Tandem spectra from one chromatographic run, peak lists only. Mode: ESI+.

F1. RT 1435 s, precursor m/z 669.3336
above 50% of base peak: 369.183, 181.026, 313.121
10-50%: 557.207, 613.270, 283.110, 245.094, 189.031, 227.047
below 10%: 501.144, 669.331, 257.058, 147.117, 241.063, 175.016, 383.198, 353.189, 239.047, 297.126, 327.136, 231.078, 295.110, 339.172, 189.164

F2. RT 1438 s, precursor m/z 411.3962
above 50% of base peak: 393.303
10-50%: 394.361, 369.208, 351.212, 355.278, 323.337
below 10%: 375.379, 376.268, 379.365, 309.314, 299.229, 367.298, 383.400, 285.169, 267.098, 281.208, 370.094, 337.169, 365.396, 366.365, 353.332, 233.180, 265.316, 289.291, 283.286, 313.366, 253.242, 239.114, 381.308, 243.115, 311.239, 352.183, 298.315, 326.986, 211.153, 221.196

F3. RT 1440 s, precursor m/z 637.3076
above 50% of base peak: 581.244
10-50%: 525.182, 393.087, 637.306
below 10%: 337.025, 469.118, 147.117, 239.047, 295.110

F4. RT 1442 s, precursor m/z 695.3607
above 50% of base peak: 687.176, 635.499, 677.725, 678.682
10-50%: 676.939, 637.647, 661.311, 583.580, 659.509, 621.449, 639.608, 607.353, 491.534, 184.131, 649.523, 619.500, 662.583, 636.631, 594.504, 610.339, 549.299, 605.589, 663.596, 545.288, 597.666, 633.694, 620.647, 651.417, 563.406, 665.817, 423.343
below 10%: 667.754, 507.264, 554.588, 632.494, 642.058

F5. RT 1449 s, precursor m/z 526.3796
above 50% of base peak: 508.459
10-50%: 509.438, 470.162
below 10%: 184.042, 185.031, 186.058, 465.424, 468.960, 506.450, 225.186, 327.286, 471.263, 507.474, 466.315

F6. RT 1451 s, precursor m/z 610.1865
above 50% of base peak: 355.071
10-50%: 285.010, 221.085, 299.062, 149.045, 239.095, 281.052, 415.037, 400.986
below 10%: 418.996, 167.056, 344.977, 266.999, 225.043, 292.203, 489.057, 373.081, 359.029, 326.966

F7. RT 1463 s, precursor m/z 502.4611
above 50% of base peak: 390.367
10-50%: 363.336
below 10%: 389.351, 140.086, 485.388, 251.173, 391.110, 484.339, 277.282, 364.295

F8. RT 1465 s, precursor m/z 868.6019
above 50% of base peak: 227.184, 851.711
10-50%: 309.331
below 10%: 487.470, 850.696, 683.741, 227.841, 431.409, 531.468, 542.406, 781.794, 475.431, 669.611, 807.533, 661.863, 359.328, 783.848, 613.494, 809.097, 810.787, 199.138, 833.662, 681.599, 303.339, 849.837, 725.603, 832.732, 287.084, 271.281, 501.368, 783.202, 587.220, 612.448, 763.837

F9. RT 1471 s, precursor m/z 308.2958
above 50% of base peak: 290.250
10-50%: 206.154, 168.133, 220.250, 208.180, 192.165, 180.201, 178.200, 194.200, 234.172, 97.100, 152.073, 164.150, 166.154, 248.141
below 10%: 182.112, 83.104, 147.140, 150.195, 209.070, 273.342, 124.140, 139.132, 161.126, 138.087, 133.110, 291.292, 189.139, 210.061, 224.268, 226.246, 69.068, 175.159, 112.125, 249.258, 203.163

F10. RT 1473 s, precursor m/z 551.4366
above 50% of base peak: 313.206, 295.195
10-50%: 184.074
below 10%: 331.216, 104.107, 185.077, 533.378, 105.110

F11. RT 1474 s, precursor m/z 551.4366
above 50% of base peak: 295.228
below 10%: 533.474, 313.101, 534.461, 493.452, 184.109

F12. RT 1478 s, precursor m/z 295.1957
above 50% of base peak: 277.300
10-50%: 151.138, 97.114, 259.270, 179.217
below 10%: 165.156, 239.244, 183.229, 113.140, 137.124, 211.236, 263.275, 221.247, 235.219, 111.112, 127.149, 169.218, 253.317, 155.160, 278.120, 167.185, 251.310, 260.167, 212.012, 233.148, 254.311, 129.123, 177.130, 153.080

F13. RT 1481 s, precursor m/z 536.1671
above 50% of base peak: 299.062, 281.051, 149.045
10-50%: 415.037, 344.977, 167.056, 359.029, 221.084
below 10%: 223.064, 341.018, 239.095, 315.238, 326.966, 225.043, 297.227, 333.249, 355.070, 147.066, 171.138, 503.109, 199.169, 283.030, 279.217, 316.241, 297.083

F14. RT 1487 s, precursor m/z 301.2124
above 50% of base peak: 283.275
10-50%: 217.155, 245.186, 135.139, 191.158, 240.266, 231.159, 149.084, 284.265, 241.288, 161.167, 205.101
below 10%: 255.237, 229.253, 271.327, 265.301, 203.049, 137.159, 272.725, 259.314, 177.197, 179.206, 285.175, 253.209, 227.221, 147.079, 209.000, 211.164, 193.049, 121.122, 129.102, 260.172, 183.091, 174.136, 151.187, 78.888

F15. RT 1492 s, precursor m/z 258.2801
above 50% of base peak: 240.247, 241.120
below 10%: 223.183, 198.098, 104.103, 215.134, 213.181, 174.184, 230.130, 238.297, 184.045, 212.127, 89.062, 242.035, 216.175, 164.188, 163.141, 211.204, 172.134, 196.176, 128.157, 214.146, 188.144, 154.185, 131.145

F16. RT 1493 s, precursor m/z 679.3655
above 50% of base peak: 661.510, 184.016, 662.560
10-50%: 621.373, 660.537, 619.553, 309.326, 567.242, 505.505
below 10%: 635.429, 491.403, 647.630, 618.931, 184.945, 622.135, 423.278, 623.520, 643.228, 575.421, 397.216, 588.642, 605.530, 549.429, 433.303, 333.156, 620.445, 603.659, 353.355, 547.529, 606.560, 633.626, 589.538, 585.401, 663.553, 385.250, 591.539

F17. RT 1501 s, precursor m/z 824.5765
above 50% of base peak: 227.192, 807.667
10-50%: 171.139, 806.708
below 10%: 309.386, 737.650, 639.654, 431.425, 487.517, 712.744, 726.646, 531.494, 765.614, 766.853, 568.339, 227.956, 674.378, 403.451, 625.613, 545.319, 475.412, 656.146, 199.139, 808.505, 763.597, 789.655, 750.610, 809.703, 493.127, 637.575, 675.482, 641.909, 546.359, 572.312, 788.619, 812.964

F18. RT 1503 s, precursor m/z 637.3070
above 50% of base peak: 581.243
10-50%: 525.181, 393.087, 637.306
below 10%: 337.024, 469.118, 147.117, 239.047, 295.109

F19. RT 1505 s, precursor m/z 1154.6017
above 50% of base peak: 1068.057, 1137.687, 1084.157, 966.648
10-50%: 820.978, 792.705, 810.582, 580.388, 633.637, 531.386, 697.544, 828.903, 856.543, 968.014, 1121.471, 1122.701, 863.832, 716.574, 1036.698, 725.730, 1139.742, 843.548, 1066.745, 1133.897, 809.914, 1069.911, 1136.714, 1094.405, 644.381, 1070.574, 705.072, 1045.903, 1054.080, 766.892, 571.675, 855.870

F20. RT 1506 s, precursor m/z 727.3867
above 50% of base peak: 613.269, 669.332
10-50%: 369.183, 184.073, 557.204
below 10%: 301.158, 181.026, 164.148, 575.145, 184.169, 227.268, 123.041, 544.419, 312.907, 697.998, 118.124, 165.926, 477.723, 92.943

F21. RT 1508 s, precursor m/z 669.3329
above 50% of base peak: 369.183
10-50%: 181.026, 613.270, 557.208, 313.121, 301.157, 245.094
below 10%: 501.145, 283.110, 669.333, 227.047, 147.117, 297.126, 383.199, 327.136, 257.058, 241.063, 637.306, 339.172, 353.188, 189.164

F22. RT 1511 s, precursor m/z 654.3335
above 50% of base peak: 637.463
10-50%: 542.581, 636.527
below 10%: 283.268, 501.547, 597.696, 310.301, 486.561, 515.566, 309.332, 596.706, 311.322, 582.561, 639.659, 485.480, 389.465, 398.423, 619.540, 227.214, 541.675, 594.478, 580.583, 569.421, 581.493, 638.505, 598.532, 591.551, 460.501, 327.333, 627.642, 502.498, 635.026, 601.479

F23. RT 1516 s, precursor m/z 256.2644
above 50% of base peak: 256.263, 238.173
10-50%: 239.196, 221.149
below 10%: 172.193, 116.131, 210.166, 196.193, 177.163, 200.169, 137.096, 214.049, 229.158, 140.114, 228.197, 139.147, 179.225, 71.089, 190.245, 212.210, 141.995, 198.127, 195.175, 242.247, 213.186, 155.181, 143.119, 167.111, 161.087, 85.120, 154.119, 111.120

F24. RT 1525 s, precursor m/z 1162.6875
above 50% of base peak: 199.169, 227.200
10-50%: 228.204, 200.173, 106.903, 847.696, 261.745, 274.081, 681.185, 735.838, 550.399, 230.187, 581.143, 192.130, 203.226, 843.604, 281.123

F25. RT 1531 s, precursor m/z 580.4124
above 50% of base peak: 496.409
10-50%: 524.409, 525.271
below 10%: 562.495, 497.435, 376.290, 478.454, 440.382

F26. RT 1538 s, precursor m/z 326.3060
above 50% of base peak: 267.269, 298.311
10-50%: 109.101, 95.086, 97.102, 123.117, 111.117, 249.258, 308.295
below 10%: 137.133, 284.295, 151.148, 255.269, 125.133, 165.164, 214.086, 296.298, 280.300, 266.283, 99.081, 193.195, 96.089, 149.132, 110.105, 113.096, 124.121, 179.180, 207.209, 121.102, 98.105, 194.199, 135.116, 135.081, 127.113, 107.086, 308.327

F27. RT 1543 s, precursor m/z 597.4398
above 50% of base peak: 580.500
10-50%: 579.418, 537.379, 539.469
below 10%: 541.455, 553.424, 523.501, 309.303, 561.435, 589.346, 341.222, 555.670, 565.361, 359.139, 521.459, 281.311, 540.378, 562.548, 503.485, 267.247, 581.460, 323.144, 495.564, 481.018, 367.271, 566.435, 509.530, 268.261, 467.502, 507.511, 437.389, 513.361, 461.237, 538.382, 569.372, 534.485

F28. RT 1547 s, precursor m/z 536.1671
above 50% of base peak: 299.062, 281.052, 149.045
10-50%: 415.037, 344.977, 167.056, 359.029, 221.085
below 10%: 223.064, 341.018, 239.095, 326.966, 225.043, 355.071, 147.066, 503.107, 297.084, 283.031

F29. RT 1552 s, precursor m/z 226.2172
above 50% of base peak: 167.145, 208.189, 166.045
10-50%: 209.158, 150.171, 100.120, 184.112, 141.158
below 10%: 194.163, 168.011, 125.053, 155.116, 198.181, 128.025, 180.195, 190.214, 210.047, 136.163, 60.079, 95.038, 140.115, 120.896, 149.144, 142.152, 107.110, 170.144, 153.090, 152.134, 139.088, 109.995, 199.088

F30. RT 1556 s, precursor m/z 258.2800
above 50% of base peak: 240.303, 258.284, 241.155
below 10%: 213.196, 223.201, 198.238, 90.113, 216.225, 130.021, 188.228, 191.208, 222.156, 242.055, 167.087, 136.181, 159.107, 100.105, 217.073, 175.191, 179.196

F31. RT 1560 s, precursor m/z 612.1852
above 50% of base peak: 357.068, 285.010, 287.007, 149.045, 355.070, 221.084
10-50%: 299.062, 286.010, 239.095, 356.071, 402.984, 301.059, 223.081, 281.052, 420.994, 300.063, 283.048, 167.056, 241.092, 222.085, 346.974, 151.042, 282.051, 344.977
below 10%: 417.036, 240.096, 266.999, 400.985, 418.995, 401.985, 150.044, 225.043, 268.996, 419.996, 268.001, 345.977

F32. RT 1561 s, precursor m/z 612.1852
above 50% of base peak: 357.058, 355.067
10-50%: 356.053, 595.380, 579.204
below 10%: 594.477, 373.170, 281.057, 593.499, 283.054, 371.192, 527.478, 221.100, 372.156, 554.390, 223.129, 578.575, 551.431, 222.100, 417.164, 577.466, 549.206, 267.044, 518.200, 357.855, 535.537, 414.753, 556.326, 462.335, 580.398, 536.543, 370.237, 537.484, 491.205

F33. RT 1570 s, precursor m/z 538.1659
above 50% of base peak: 301.059, 299.062, 417.035, 149.045, 184.073
10-50%: 283.049, 300.063, 281.051, 104.107, 346.974, 361.027, 167.056, 282.052, 505.107, 416.036, 151.042, 415.037, 223.065
below 10%: 221.085, 343.015, 150.044, 359.030, 344.977, 225.059, 239.095, 169.052, 520.378, 360.029, 241.092, 341.018, 345.977, 328.965, 478.866, 224.064, 222.087, 168.055

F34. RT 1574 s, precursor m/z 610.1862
above 50% of base peak: 355.070
10-50%: 285.010, 221.085, 299.062, 239.095, 149.045, 281.052
below 10%: 400.985, 415.037, 418.996, 344.977, 167.056, 225.043, 266.999, 489.056, 373.082, 310.283, 359.028

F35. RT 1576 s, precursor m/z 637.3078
above 50% of base peak: 581.243
10-50%: 525.181, 393.087, 637.305
below 10%: 337.025, 469.117, 309.280, 310.283, 239.047, 147.117

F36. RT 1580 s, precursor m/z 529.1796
above 50% of base peak: 512.240, 511.485
10-50%: 471.293, 497.506, 510.514, 469.436, 340.127, 473.418
below 10%: 441.390, 492.861, 339.286, 493.994, 415.407, 487.575, 357.313, 443.871, 365.693, 398.413, 453.476, 394.880, 475.538, 472.734, 483.376, 281.189, 468.526, 444.485, 323.298, 409.166, 496.436, 485.330, 344.712, 397.325, 413.366, 399.244, 176.963, 455.405

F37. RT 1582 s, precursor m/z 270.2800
above 50% of base peak: 228.206
10-50%: 252.283
below 10%: 253.168, 238.251, 214.138, 123.040, 116.147, 229.113, 191.829, 210.214, 164.187, 211.228, 166.217, 136.174, 163.207, 200.231, 109.136

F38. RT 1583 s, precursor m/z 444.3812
above 50% of base peak: 427.352, 426.442
10-50%: 384.333, 409.406, 381.274, 388.359, 399.474, 359.259
below 10%: 370.390, 408.263, 324.343, 402.325, 416.370, 386.349, 257.271, 195.127, 153.124, 311.349, 368.361, 286.285, 318.296, 222.246, 400.378, 351.241, 425.487, 164.177, 300.289, 195.955, 366.391, 221.180, 312.338, 387.272, 340.412, 371.383, 314.388, 244.126

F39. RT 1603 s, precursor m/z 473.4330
above 50% of base peak: 455.349, 417.232
10-50%: 456.312, 415.222, 437.477, 244.180, 464.838
below 10%: 361.266, 413.283, 410.426, 325.230, 399.254, 311.283, 427.409, 441.429, 347.270, 255.126, 389.267, 445.496, 287.179, 385.247, 343.255, 329.172, 443.798, 345.239, 223.165, 283.123, 457.450, 414.158, 315.220, 429.356, 387.291, 412.478, 273.158, 309.302, 401.376

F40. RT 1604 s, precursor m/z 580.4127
above 50% of base peak: 496.421
10-50%: 562.598, 524.417
below 10%: 525.290, 497.376, 563.485, 478.335, 571.555, 548.460, 522.437, 440.399

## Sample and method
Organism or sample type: Homo sapiens
MS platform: LTQ Orbitrap Velos
Run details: treatment: mock infection (control); method: lipidomics LC-MS/MS, HSST3 column, positive mode; time: 24 h; material: primary lung fibroblasts
Title: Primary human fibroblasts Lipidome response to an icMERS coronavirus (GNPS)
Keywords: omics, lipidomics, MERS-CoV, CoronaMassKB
